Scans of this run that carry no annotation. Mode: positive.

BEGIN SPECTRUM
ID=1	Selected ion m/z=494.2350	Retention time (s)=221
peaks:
95.048   3%
121.102   3%
133.102   4%
256.120   3%
263.123   4%
266.148   4%
297.116   3%
312.146   5%
434.403   3%
466.226   3%
491.253   4%
491.313   4%
492.222   5%
494.229   100%
END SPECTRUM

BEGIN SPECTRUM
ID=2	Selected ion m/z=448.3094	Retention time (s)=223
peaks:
105.066   69%
200.136   55%
215.085   47%
220.105   48%
220.133   56%
239.100   46%
287.139   48%
360.142   57%
367.181   47%
371.134   49%
412.285   66%
445.216   49%
445.269   100%
446.274   73%
END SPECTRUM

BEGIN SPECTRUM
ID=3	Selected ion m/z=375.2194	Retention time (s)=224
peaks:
95.085   10%
105.067   10%
107.084   13%
109.100   27%
121.063   13%
189.129   11%
207.071   10%
210.106   11%
270.243   15%
317.174   10%
357.200   13%
373.204   27%
373.261   12%
375.214   100%
END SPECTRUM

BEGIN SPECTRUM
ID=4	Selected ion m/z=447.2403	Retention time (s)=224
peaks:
155.109   19%
164.107   21%
187.107   22%
223.142   32%
245.129   19%
253.122   19%
274.725   19%
287.121   26%
316.183   21%
412.277   34%
427.245   25%
444.235   21%
445.234   46%
447.234   100%
END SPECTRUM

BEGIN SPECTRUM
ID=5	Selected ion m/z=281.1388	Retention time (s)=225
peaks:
105.070   27%
133.099   26%
184.135   33%
200.096   28%
201.113   22%
205.129   100%
233.119   27%
248.198   43%
252.095   23%
263.127   25%
266.204   23%
279.122   51%
279.158   36%
279.194   39%
END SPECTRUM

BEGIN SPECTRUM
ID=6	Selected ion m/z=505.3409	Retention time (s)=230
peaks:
111.079   64%
143.087   92%
188.078   70%
218.104   91%
229.126   65%
253.139   70%
281.135   75%
308.110   74%
345.163   66%
375.233   100%
381.204   65%
389.252   74%
503.252   96%
503.316   87%
END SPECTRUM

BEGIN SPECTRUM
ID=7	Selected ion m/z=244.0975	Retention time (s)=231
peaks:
105.070   63%
122.092   60%
130.999   67%
131.089   66%
143.041   65%
152.980   64%
164.105   100%
166.993   71%
181.061   63%
181.128   60%
192.084   70%
198.181   61%
204.080   65%
226.178   77%
END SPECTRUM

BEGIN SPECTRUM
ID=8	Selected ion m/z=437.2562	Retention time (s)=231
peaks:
163.076   12%
201.127   15%
219.101   15%
241.098   12%
242.115   13%
244.139   14%
258.146   12%
262.149   11%
301.128   14%
321.254   10%
435.117   12%
435.232   52%
435.307   12%
437.250   100%
END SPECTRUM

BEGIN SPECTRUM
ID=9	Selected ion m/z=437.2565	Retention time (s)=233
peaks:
105.067   11%
146.018   10%
152.078   11%
159.074   14%
197.116   10%
239.092   16%
356.175   10%
391.221   12%
406.208   11%
417.202   11%
434.204   11%
434.255   21%
435.233   92%
437.251   100%
END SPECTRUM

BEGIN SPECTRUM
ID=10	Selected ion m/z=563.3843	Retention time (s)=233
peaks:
149.061   49%
221.079   28%
229.189   33%
251.120   28%
257.158   32%
265.137   35%
273.117   36%
281.131   100%
302.174   31%
313.173   38%
331.207   45%
400.273   50%
555.848   28%
561.258   31%
END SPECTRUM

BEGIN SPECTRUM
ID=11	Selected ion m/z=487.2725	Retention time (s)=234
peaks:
139.035   46%
150.059   58%
159.115   63%
177.056   55%
213.025   49%
215.089   55%
227.106   49%
265.138   48%
269.150   52%
281.131   77%
286.202   47%
318.150   46%
424.227   46%
485.250   100%
END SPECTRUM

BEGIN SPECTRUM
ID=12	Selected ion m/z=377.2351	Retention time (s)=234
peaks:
105.069   19%
119.087   18%
133.099   13%
135.076   15%
145.098   24%
160.131   14%
178.077   12%
203.080   11%
257.128   14%
282.195   15%
291.183   18%
301.072   14%
375.141   14%
375.212   100%
END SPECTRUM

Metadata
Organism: Cyanobacteria
Acquired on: maXis
Study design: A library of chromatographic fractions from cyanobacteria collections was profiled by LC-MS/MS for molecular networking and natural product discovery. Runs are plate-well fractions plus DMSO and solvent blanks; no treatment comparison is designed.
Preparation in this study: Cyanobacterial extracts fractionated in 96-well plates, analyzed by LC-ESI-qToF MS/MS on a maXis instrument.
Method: LC-ESI-qToF MS/MS, maXis
Dataset: Cyanobacteria
